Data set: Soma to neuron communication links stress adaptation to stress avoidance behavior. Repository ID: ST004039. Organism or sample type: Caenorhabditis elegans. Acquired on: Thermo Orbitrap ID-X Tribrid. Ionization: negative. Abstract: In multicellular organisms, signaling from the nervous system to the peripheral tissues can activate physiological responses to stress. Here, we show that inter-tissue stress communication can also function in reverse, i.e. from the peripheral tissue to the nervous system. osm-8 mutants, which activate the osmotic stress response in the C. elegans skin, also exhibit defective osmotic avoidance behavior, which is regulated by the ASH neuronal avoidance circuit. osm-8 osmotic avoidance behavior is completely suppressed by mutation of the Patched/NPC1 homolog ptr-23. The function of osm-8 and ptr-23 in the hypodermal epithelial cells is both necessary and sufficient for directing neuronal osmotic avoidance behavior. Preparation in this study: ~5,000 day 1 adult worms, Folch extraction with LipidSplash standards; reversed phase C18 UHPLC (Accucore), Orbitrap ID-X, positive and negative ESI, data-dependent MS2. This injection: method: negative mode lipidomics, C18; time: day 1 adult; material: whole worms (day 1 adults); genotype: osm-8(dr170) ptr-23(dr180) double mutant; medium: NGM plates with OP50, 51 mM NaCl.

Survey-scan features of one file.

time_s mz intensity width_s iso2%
755 476.2579 5.1e4 136 -
755 485.3116 4.8e4 91 -
755 309.2798 4.7e4 18 -
755 563.3071 4.5e4 8 -
756 709.5510 3.6e5 9 -
756 792.5749 1.3e5 9 -
756 764.5688 1.2e5 8 -
756 499.2909 5.9e4 340 -
756 519.3172 5.5e4 85 -
756 455.3739 5.0e4 23 -
756 499.3637 4.8e4 11 -
756 513.3065 4.6e4 20 -
758 459.2596 1.5e5 640 -
758 820.6150 1.5e5 6 -
758 864.6106 1.2e5 9 -
758 533.2602 1.1e5 171 -
758 529.3015 6.1e4 641 -
758 437.2389 5.8e4 52 -
758 509.2604 5.6e4 24 -
758 459.1869 5.1e4 29 -
758 376.2055 4.8e4 61 -
758 477.3066 4.7e4 14 -
759 798.5642 1.6e5 12 -
759 289.1655 8.9e4 273 -
759 521.2601 5.7e4 55 -
759 301.0928 5.4e4 221 -
759 446.2474 5.1e4 49 -
759 461.3117 4.6e4 21 -
761 713.5122 1.7e5 9 -
761 465.2338 6.3e4 168 -
762 720.3546 1.0e5 8 -
762 822.5266 7.9e4 11 -
762 563.2708 4.9e4 56 -
764 962.6091 2.1e5 8 -
764 786.5647 1.6e5 12 -
764 685.5622 6.5e4 6 -
764 309.1343 4.6e4 30 -
765 334.1588 5.6e4 183 -
765 270.2154 4.7e4 32 -
765 455.3010 4.6e4 34 -
767 848.5380 1.1e5 18 -
767 821.6382 5.8e4 6 -
768 543.4628 3.1e5 9 -
768 894.6217 2.0e5 11 -
770 369.1551 7.8e4 215 -
770 647.4890 6.7e4 14 -
772 788.5437 4.3e5 11 -
772 722.5124 1.7e5 9 -
772 473.3997 8.1e4 8 -
772 393.2127 5.7e4 37 -
772 349.1864 5.1e4 84 -
773 810.5260 2.8e5 11 -
773 1458.0541 8.8e4 6 -
773 591.3023 5.8e4 49 -
775 690.5517 4.1e5 9 -
775 663.5334 1.4e5 9 -
775 769.5806 1.3e5 8 -
775 705.3161 1.0e5 9 -
775 627.5555 7.1e4 6 -
775 773.6137 7.0e4 8 -
775 489.3069 4.4e4 11 -
776 760.5493 1.2e5 20 -
776 748.5278 1.1e5 8 -
776 741.5492 6.5e4 6 -
776 772.5096 4.6e4 6 -
778 815.6610 2.6e5 9 -
778 736.5280 2.2e5 8 -
778 850.5957 2.1e5 9 -
778 503.2129 4.8e4 12 -
778 563.3071 4.6e4 12 -
779 819.6221 3.7e5 9 -
779 760.5278 2.1e5 9 -
779 859.5811 6.7e4 8 -
779 261.1706 4.9e4 82 -
779 288.1168 4.7e4 61 -
779 543.2808 4.5e4 78 -
779 843.5939 4.5e4 9 -
781 938.6090 2.2e5 9 -
781 792.5751 1.8e5 11 -
781 331.2125 4.7e4 53 -
781 281.1030 4.5e4 53 -
782 742.5382 1.1e5 12 -
782 900.5935 7.8e4 24 -
782 609.4732 6.1e4 14 -
782 330.1638 5.8e4 355 -
782 587.3073 4.9e4 26 -
782 302.1689 4.6e4 32 -
784 746.5334 1.1e5 9 -
784 810.5643 8.7e4 11 -
784 770.5702 7.0e4 11 -
784 289.9982 5.2e4 35 -
785 780.5542 1.5e5 9 -
785 573.3278 6.2e4 133 -
785 345.1188 4.7e4 85 -
785 295.1550 4.5e4 58 -
787 772.5491 3.1e5 9 -
787 1488.1017 1.2e5 8 -
787 347.2072 8.2e4 416 -
788 495.4779 2.8e5 8 -
788 880.6057 1.4e5 12 -
788 455.3011 5.6e4 76 -
788 821.5652 4.6e4 18 -
790 584.5256 8.5e4 6 -
790 806.5693 8.0e4 9 -
790 844.5527 7.0e4 11 -
793 416.2004 4.5e4 61 -
794 718.3141 2.2e5 9 -
794 706.3184 5.5e4 8 -
796 926.6091 3.4e5 20 19
796 673.5042 1.7e5 37 -
796 847.5811 7.2e4 23 -
796 710.5120 6.7e4 11 -
796 471.2961 4.6e4 27 -
796 573.2915 4.6e4 29 -
797 527.5042 3.2e5 8 -
797 699.5776 2.3e5 8 -
797 685.5045 1.7e5 14 -
797 404.2004 5.1e4 192 -
797 353.3058 4.9e4 37 -
799 859.6504 2.3e5 9 -
799 473.2025 5.2e4 224 -
799 258.1062 5.2e4 101 -
800 822.5259 1.1e5 9 -
800 487.3791 5.0e4 9 -
800 439.3062 4.9e4 14 -
800 559.2756 4.7e4 29 -
802 690.5074 3.6e5 9 -
802 725.5287 2.5e5 24 -
804 851.6482 2.8e5 11 -
804 619.4427 9.8e4 8 -
804 1008.6122 5.2e4 11 -
804 774.5608 5.0e4 12 -
805 449.3609 1.9e5 9 -
805 332.1431 6.8e4 416 -
805 438.3950 5.3e4 6 -
807 543.4628 1.1e5 6 -
807 305.1241 5.1e4 166 -
808 762.5435 3.7e5 9 15
808 852.6114 2.8e5 11 -
808 705.3163 1.3e5 11 -
808 860.5412 1.1e5 9 -
808 701.5122 6.3e4 8 -
808 563.3071 4.6e4 41 -
808 587.3072 4.6e4 14 -
808 577.2863 4.5e4 38 -
810 894.6220 1.7e5 11 -
810 577.4811 8.5e4 6 -
810 798.5643 5.1e4 9 -
810 748.5488 5.0e4 8 -
811 674.5099 1.4e5 12 -
811 437.3056 1.2e5 8 -
811 635.4889 8.9e4 17 -
811 365.2670 7.5e4 34 -
811 415.1607 4.5e4 21 -
811 509.2602 4.5e4 27 -
813 772.5489 3.1e5 9 -
813 736.5281 1.8e5 9 -
813 596.5258 1.7e5 9 -
813 782.5696 1.5e5 12 -
813 698.5123 1.4e5 9 -
813 792.5539 1.0e5 8 -
813 828.5754 4.9e4 6 -
814 729.6246 2.0e5 8 -
814 836.5413 1.2e5 9 -
816 716.5230 3.0e5 15 -
816 810.5645 2.6e5 12 11
816 744.5544 8.2e4 18 -
817 628.5522 3.2e5 9 -
817 906.6218 2.3e5 9 18
817 848.5411 1.3e5 9 -
817 537.3460 4.8e4 44 -
819 770.5698 3.2e5 9 -
819 776.5801 2.8e5 9 -
819 710.3136 1.8e5 9 -
819 289.9925 5.8e4 113 -
820 723.5199 1.9e5 12 -
820 713.2881 1.6e5 9 -
820 952.6245 1.2e5 11 -
822 626.5362 3.8e5 9 -
822 566.5149 1.7e5 8 -
822 453.4310 1.1e5 9 -
822 270.2518 4.9e4 23 -
823 762.5435 1.8e5 9 -
823 885.5964 4.8e4 6 -
825 774.5435 2.3e5 9 -
825 964.6244 1.6e5 11 -
825 712.5264 5.8e4 11 -
826 782.5694 1.7e5 9 -
826 688.5288 7.5e4 8 -
826 559.3485 7.1e4 35 -
828 690.5074 4.2e5 9 -
828 830.5309 3.5e5 9 16
828 1498.0654 1.3e5 8 -
828 253.1081 1.2e5 667 -
828 662.5111 1.0e5 12 -
828 371.1343 6.3e4 82 -
828 513.2702 6.0e4 219 -
828 573.2913 6.0e4 14 -
828 261.1706 4.8e4 50 -
828 325.3111 4.8e4 69 -
